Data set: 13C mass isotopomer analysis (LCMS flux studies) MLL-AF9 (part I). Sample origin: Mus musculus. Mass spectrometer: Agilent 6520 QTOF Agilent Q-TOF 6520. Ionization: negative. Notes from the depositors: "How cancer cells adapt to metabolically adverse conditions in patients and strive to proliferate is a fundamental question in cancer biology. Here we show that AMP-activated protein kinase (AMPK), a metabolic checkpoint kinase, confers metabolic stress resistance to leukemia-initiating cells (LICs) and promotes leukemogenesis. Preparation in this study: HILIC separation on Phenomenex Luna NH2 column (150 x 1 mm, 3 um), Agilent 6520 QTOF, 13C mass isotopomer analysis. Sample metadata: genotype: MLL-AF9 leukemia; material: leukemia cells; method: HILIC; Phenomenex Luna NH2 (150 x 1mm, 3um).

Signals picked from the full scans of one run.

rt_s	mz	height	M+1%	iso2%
771	173.956	1.7e3	-	-
771	174.956	1.5e3	-	-
771	292.891	1.4e3	-	-
771	330.080	1.4e3	-	-
771	316.063	1.3e3	-	-
771	557.330	1.3e3	53	-
772	198.954	1.7e3	-	-
772	335.901	1.7e3	-	-
772	126.904	1.4e3	-	-
773	954.377	1.7e3	41	-
773	515.276	1.3e3	-	-
774	487.280	1.9e3	-	-
774	313.907	1.9e3	-	-
774	197.807	1.5e3	-	-
774	128.897	1.4e3	-	-
774	445.128	1.3e3	-	-
775	345.088	3.2e3	-	-
775	444.132	3.0e3	-	-
775	327.031	2.6e3	-	-
776	636.229	3.1e3	-	-
776	1049.087	1.6e3	116	-
777	271.154	1.5e3	-	-
778	207.953	3.4e3	-	-
778	211.970	2.0e3	-	-
779	305.024	1.5e3	-	-
780	436.051	4.2e3	19	24
780	191.986	3.8e3	-	-
780	154.011	2.2e3	-	-
780	116.014	1.9e3	-	-
780	229.998	1.7e3	-	-
780	891.607	1.5e3	59	46
781	309.030	3.0e3	-	-
781	192.960	2.5e3	-	-
781	117.010	2.4e3	-	-
781	875.611	1.5e3	55	-
781	458.035	1.4e3	-	-
782	197.806	1.7e3	-	-
783	450.068	2.0e3	-	-
783	259.130	1.9e3	-	-
784	323.046	2.3e3	-	-
785	464.083	1.3e3	-	-
787	157.121	2.1e3	-	-
787	359.042	1.8e3	-	-
787	335.054	1.5e3	-	-
787	905.624	1.4e3	55	36
788	244.013	2.3e3	-	-
788	205.005	1.8e3	-	-
788	188.000	1.8e3	-	-
789	131.041	2.1e3	-	-
789	889.624	1.3e3	-	-
790	150.057	5.6e3	-	-
790	221.968	4.0e3	-	-
790	923.503	1.6e3	-	-
793	225.985	3.0e3	-	-
796	192.956	2.5e3	-	-
797	160.841	2.2e3	-	-
798	136.890	1.2e3	-	-
799	924.472	3.5e3	87	-
799	388.130	2.8e3	-	-
799	161.839	1.4e3	-	-
800	521.108	5.8e3	-	-
800	635.225	3.6e3	-	-
800	780.549	1.6e3	45	-
800	580.513	1.3e3	-	-
801	637.219	2.2e3	-	-
801	367.240	2.1e3	33	-
801	304.062	1.5e3	-	-
802	431.172	1.3e3	-	-
802	401.047	1.3e3	-	-
803	520.111	4.2e3	-	-
803	925.475	2.3e3	-	-
803	329.090	1.7e3	-	-
804	662.100	4.4e3	31	16
804	529.285	1.6e3	-	-
804	328.040	1.4e3	-	-
804	284.053	1.4e3	-	-
805	576.029	5.1e3	31	48
805	720.059	3.8e3	39	47
805	698.079	2.5e3	37	38
805	544.069	2.5e3	-	-
805	579.075	1.7e3	-	-
805	578.506	1.4e3	47	-
806	367.242	2.5e3	-	-
806	577.499	1.4e3	-	-
806	604.785	1.3e3	88	-
807	428.025	2.9e3	-	-
807	260.020	2.8e3	-	-
807	502.250	1.4e3	-	-
807	376.128	1.3e3	-	-
807	604.779	1.3e3	87	-
808	545.060	4.9e3	22	-
808	487.100	3.4e3	33	-
808	399.051	2.4e3	-	-
808	529.290	1.7e3	-	-
808	597.000	1.4e3	-	-
809	547.099	1.8e3	-	-
809	474.243	1.3e3	-	-
810	465.141	2.1e3	-	-
810	445.133	1.5e3	-	-
811	327.031	3.3e3	-	-
811	487.277	2.3e3	-	-
811	234.924	1.6e3	-	-
812	1051.530	2.3e3	108	-
812	390.128	1.5e3	-	-
812	276.047	1.5e3	-	-
812	513.289	1.3e3	-	-
813	274.051	3.2e3	-	-
813	271.102	2.0e3	-	-
813	700.682	1.3e3	98	-
814	249.032	5.5e3	-	-
814	444.132	3.7e3	-	-
814	174.953	1.5e3	-	-
814	515.151	1.5e3	-	-
815	345.089	4.1e3	22	-
815	522.111	2.1e3	-	-
815	136.935	1.6e3	-	-
816	330.079	1.8e3	-	-
816	389.123	1.7e3	-	-
816	444.231	1.6e3	-	-
816	209.934	1.3e3	-	-
816	887.564	1.3e3	-	-
817	162.839	2.0e3	-	-
817	316.063	1.4e3	-	-
819	174.988	1.9e3	-	-
819	362.105	1.7e3	-	-
819	147.011	1.3e3	-	-
820	679.242	3.2e3	65	-
821	329.093	2.0e3	-	-
822	234.922	1.6e3	-	-
822	311.910	1.6e3	-	-
822	276.046	1.3e3	-	-
823	196.902	1.4e3	-	-
823	303.076	1.3e3	-	-
824	465.143	2.0e3	-	-
824	501.098	1.3e3	-	-
825	487.282	2.3e3	-	-
825	517.269	1.3e3	-	-
826	148.862	2.3e3	-	-
826	423.090	1.5e3	-	-
827	515.277	2.0e3	-	-
827	415.177	1.4e3	-	-
828	286.911	2.8e3	-	-
828	313.907	2.3e3	-	-
828	234.921	1.8e3	-	-
829	694.893	4.2e3	86	-
829	712.882	2.6e3	84	-
829	136.934	2.0e3	-	-
829	275.934	1.3e3	-	-
830	332.915	4.1e3	-	-
830	331.103	3.1e3	-	-
830	159.844	2.7e3	-	-
830	378.132	2.5e3	-	-
830	148.864	1.9e3	-	-
830	423.094	1.7e3	-	-
830	288.910	1.5e3	-	-
831	210.931	4.0e3	-	-
831	317.094	1.7e3	-	-
831	358.154	1.3e3	-	-
832	154.946	5.1e3	-	-
832	347.094	2.2e3	-	-
832	128.895	2.0e3	-	-
832	253.049	2.0e3	-	-
832	195.810	1.3e3	-	-
833	314.905	3.5e3	-	-
834	903.462	3.9e3	-	-
834	380.904	1.9e3	-	-
834	214.913	1.7e3	-	-
835	873.438	2.2e3	104	-
835	847.642	1.5e3	-	-
836	336.897	4.1e3	-	-
836	119.032	1.5e3	-	-
837	146.865	5.6e3	-	-
837	444.236	1.4e3	-	-
838	311.910	2.2e3	-	-
838	126.903	1.8e3	-	-
838	276.049	1.3e3	-	-
838	527.277	1.3e3	-	-
838	619.239	1.3e3	-	-
839	515.280	2.0e3	-	-
839	502.252	1.5e3	-	-
840	903.965	3.5e3	71	-
840	161.841	2.8e3	-	-
840	195.032	2.4e3	-	-
840	472.244	1.8e3	-	-
840	513.292	1.8e3	-	-
840	517.266	1.5e3	44	-
840	401.037	1.3e3	-	-
841	444.131	3.4e3	-	-
841	617.237	2.7e3	-	-
841	329.921	2.4e3	-	-
841	343.096	2.2e3	-	-
841	503.269	1.9e3	-	-
842	276.930	4.0e3	-	-
842	192.957	2.6e3	-	-
842	670.221	2.5e3	-	-
842	672.221	1.8e3	37	-
842	130.889	1.8e3	-	-
842	372.134	1.5e3	-	-
843	636.236	3.2e3	-	-
843	501.263	2.1e3	-	-
